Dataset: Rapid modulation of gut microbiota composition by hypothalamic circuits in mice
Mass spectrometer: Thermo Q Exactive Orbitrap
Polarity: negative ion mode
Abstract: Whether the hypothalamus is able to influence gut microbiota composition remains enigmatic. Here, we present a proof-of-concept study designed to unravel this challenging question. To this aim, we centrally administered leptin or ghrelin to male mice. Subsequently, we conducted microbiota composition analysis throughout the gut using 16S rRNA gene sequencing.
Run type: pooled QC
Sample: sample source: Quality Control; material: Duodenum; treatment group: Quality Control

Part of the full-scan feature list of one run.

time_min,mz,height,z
8.60,126.0209,5.8e4,-
8.60,91.0219,5.7e4,-
8.60,152.9875,5.4e4,-
8.60,137.0256,5.1e4,-
8.60,499.2935,5.0e4,-
8.60,115.0413,3.5e4,-
8.66,294.6013,6.2e5,2
8.66,135.0319,4.1e5,-
8.66,242.0520,4.0e5,-
8.66,71.0139,3.6e5,-
8.66,190.9294,3.1e5,-
8.66,482.2982,2.5e5,-
8.66,90.9804,2.1e5,-
8.66,166.9947,2.1e5,-
8.66,442.2670,1.9e5,-
8.66,245.9842,1.6e5,-
8.66,61.9865,1.5e5,-
8.66,391.1989,1.2e5,-
8.66,144.9930,6.7e4,-
8.66,138.0208,6.2e4,-
8.66,502.2669,5.9e4,-
8.66,156.0063,5.7e4,-
8.66,139.0049,5.7e4,-
8.66,435.2258,5.6e4,-
8.66,138.0320,5.2e4,-
8.66,166.0156,4.4e4,-
8.66,91.0205,4.0e4,-
8.66,73.9707,3.9e4,-
8.66,271.2277,3.3e4,-
8.71,423.2017,7.1e5,-
8.71,237.1014,6.3e5,-
8.71,468.2827,6.1e5,1
8.71,578.2465,3.5e5,-
8.71,293.1504,1.8e5,-
8.71,496.2736,1.6e5,-
8.71,80.9656,1.5e5,-
8.71,443.2513,1.4e5,-
8.71,513.3036,1.2e5,-
8.71,780.5678,4.9e4,-
8.71,304.2362,3.2e4,-
